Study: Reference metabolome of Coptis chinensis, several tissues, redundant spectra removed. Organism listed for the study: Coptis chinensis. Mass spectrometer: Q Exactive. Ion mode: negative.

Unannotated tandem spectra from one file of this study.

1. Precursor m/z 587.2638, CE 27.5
strong (>30%): 113.0244
medium (5-30%): 587.2629

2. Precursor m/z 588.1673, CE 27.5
strong (>30%): 588.1672
medium (5-30%): 183.0814 171.0453 150.0322 178.0264
weak (<5%): 360.0873 283.0979 528.1440 345.0644 79.0189 306.0767 278.0822 356.0929 61.9882 410.1066 332.0956 370.1105 384.1286 514.1285 228.1763 434.1363 79.9038

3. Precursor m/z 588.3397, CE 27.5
strong (>30%): 61.9883

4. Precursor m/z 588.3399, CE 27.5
strong (>30%): 61.9883

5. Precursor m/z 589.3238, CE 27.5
strong (>30%): 75.0087
weak (<5%): 72.9930

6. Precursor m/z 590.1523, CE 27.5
strong (>30%): 88.9880
medium (5-30%): 60.9931
weak (<5%): 338.1054

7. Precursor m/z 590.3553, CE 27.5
strong (>30%): 61.9883

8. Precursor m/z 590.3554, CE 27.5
strong (>30%): 61.9883
medium (5-30%): 116.9287

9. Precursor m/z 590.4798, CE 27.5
strong (>30%): 249.1862

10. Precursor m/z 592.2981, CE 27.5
strong (>30%): 61.9883

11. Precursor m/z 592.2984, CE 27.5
strong (>30%): 61.9883

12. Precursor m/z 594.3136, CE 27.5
strong (>30%): 61.9883

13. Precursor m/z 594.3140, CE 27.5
strong (>30%): 61.9883
weak (<5%): 152.9959

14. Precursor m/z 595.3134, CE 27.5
strong (>30%): 59.0138
weak (<5%): 595.3084 535.2945

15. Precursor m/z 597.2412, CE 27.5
strong (>30%): 133.0143 115.0037
medium (5-30%): 71.0138

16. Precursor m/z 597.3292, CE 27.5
strong (>30%): 113.0244

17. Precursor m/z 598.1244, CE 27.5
strong (>30%): 96.9600

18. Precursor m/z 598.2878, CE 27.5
strong (>30%): 61.9883

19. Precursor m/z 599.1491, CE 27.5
strong (>30%): 151.0261 283.0686
weak (<5%): 315.0720 152.0117 108.0215

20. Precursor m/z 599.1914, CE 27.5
strong (>30%): 599.1870
medium (5-30%): 123.0455
weak (<5%): 309.0562 305.2665 171.1030 171.8081

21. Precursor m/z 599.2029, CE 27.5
strong (>30%): 96.9601

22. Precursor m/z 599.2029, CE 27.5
strong (>30%): 96.9601

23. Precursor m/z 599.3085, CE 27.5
strong (>30%): 137.0245
medium (5-30%): 93.0345

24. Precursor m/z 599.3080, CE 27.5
strong (>30%): 137.0244
medium (5-30%): 93.0344

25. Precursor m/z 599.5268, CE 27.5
strong (>30%): 255.2331

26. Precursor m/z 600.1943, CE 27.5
strong (>30%): 137.0244 93.0345
medium (5-30%): 138.0278

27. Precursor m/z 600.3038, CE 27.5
strong (>30%): 61.9883

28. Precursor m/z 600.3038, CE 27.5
strong (>30%): 61.9884
weak (<5%): 75.0087

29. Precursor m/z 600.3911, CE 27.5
strong (>30%): 600.3909
weak (<5%): 211.9233 201.0932 468.2310 86.0169

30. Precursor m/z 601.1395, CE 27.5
strong (>30%): 96.9696 78.9590
medium (5-30%): 601.1396 259.0225
weak (<5%): 503.1587

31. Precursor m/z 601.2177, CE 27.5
strong (>30%): 96.9600

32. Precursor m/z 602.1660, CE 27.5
strong (>30%): 96.9696 342.1351 504.1881 78.9591
medium (5-30%): 311.0929 602.1651 133.0141 300.1238
weak (<5%): 180.1034 299.0931 161.0245 285.0999 204.0655 327.1125

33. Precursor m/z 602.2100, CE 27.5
strong (>30%): 61.9883

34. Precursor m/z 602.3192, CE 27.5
strong (>30%): 61.9883
medium (5-30%): 278.2200 277.2167

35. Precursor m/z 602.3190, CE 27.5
strong (>30%): 61.9883

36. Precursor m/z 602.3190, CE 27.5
strong (>30%): 61.9883

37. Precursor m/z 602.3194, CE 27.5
strong (>30%): 61.9883
weak (<5%): 145.0292

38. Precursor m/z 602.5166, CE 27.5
strong (>30%): 277.2175

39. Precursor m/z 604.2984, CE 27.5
strong (>30%): 136.0768 180.0667
weak (<5%): 121.0533

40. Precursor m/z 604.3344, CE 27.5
strong (>30%): 61.9883

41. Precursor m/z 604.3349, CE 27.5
strong (>30%): 61.9883

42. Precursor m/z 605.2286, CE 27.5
strong (>30%): 120.9965
medium (5-30%): 605.2278 145.0870
weak (<5%): 59.0137

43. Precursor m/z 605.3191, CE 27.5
strong (>30%): 175.0976
medium (5-30%): 75.0087 72.9930

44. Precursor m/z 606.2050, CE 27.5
strong (>30%): 61.9883
medium (5-30%): 120.9965
weak (<5%): 59.0138

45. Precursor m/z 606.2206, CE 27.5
strong (>30%): 161.0457 61.9884 71.0139 606.2130 93.0370

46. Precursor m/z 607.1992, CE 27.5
strong (>30%): 607.1995 78.9590
medium (5-30%): 152.9958 196.8951 179.8922 180.8999 116.9285 115.9210 100.9335 181.9082 235.9181 236.9263 279.2330 205.9073 178.8844 99.9257
weak (<5%): 150.9801 164.9046 219.9225 589.1870 206.9158 571.1746

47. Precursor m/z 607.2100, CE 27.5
strong (>30%): 191.0562
weak (<5%): 85.0295

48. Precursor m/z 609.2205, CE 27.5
strong (>30%): 573.5901 495.9942 544.1671 84.3572

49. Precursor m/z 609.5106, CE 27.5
strong (>30%): 279.2332

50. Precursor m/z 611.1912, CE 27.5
strong (>30%): 156.8583 123.0352 70.9874 69.0694

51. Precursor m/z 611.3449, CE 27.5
strong (>30%): 87.0087
weak (<5%): 85.3374 147.2513 151.5930 92.2315 66.5045 324.6329 580.7111

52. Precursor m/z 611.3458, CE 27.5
strong (>30%): 611.3461 197.0453 179.0349 72.9931
medium (5-30%): 80.9651 225.0076 164.9859 135.0452 123.0449
weak (<5%): 152.9857 94.9806 125.0242 79.9574 148.9915 537.3201 222.9390 419.4982 71.0138 78.9591

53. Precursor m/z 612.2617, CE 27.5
strong (>30%): 116.9285
weak (<5%): 99.9258

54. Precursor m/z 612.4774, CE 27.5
strong (>30%): 612.4758
medium (5-30%): 559.8391 164.1285 280.1231 127.1077

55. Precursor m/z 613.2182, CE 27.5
strong (>30%): 96.9601

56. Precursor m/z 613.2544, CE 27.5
strong (>30%): 96.9601

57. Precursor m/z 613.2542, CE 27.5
strong (>30%): 96.9600

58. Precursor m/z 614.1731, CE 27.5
strong (>30%): 61.9883
weak (<5%): 434.1257

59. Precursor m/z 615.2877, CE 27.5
strong (>30%): 191.0563
weak (<5%): 85.0295

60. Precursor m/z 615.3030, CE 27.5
strong (>30%): 187.0976 125.0971
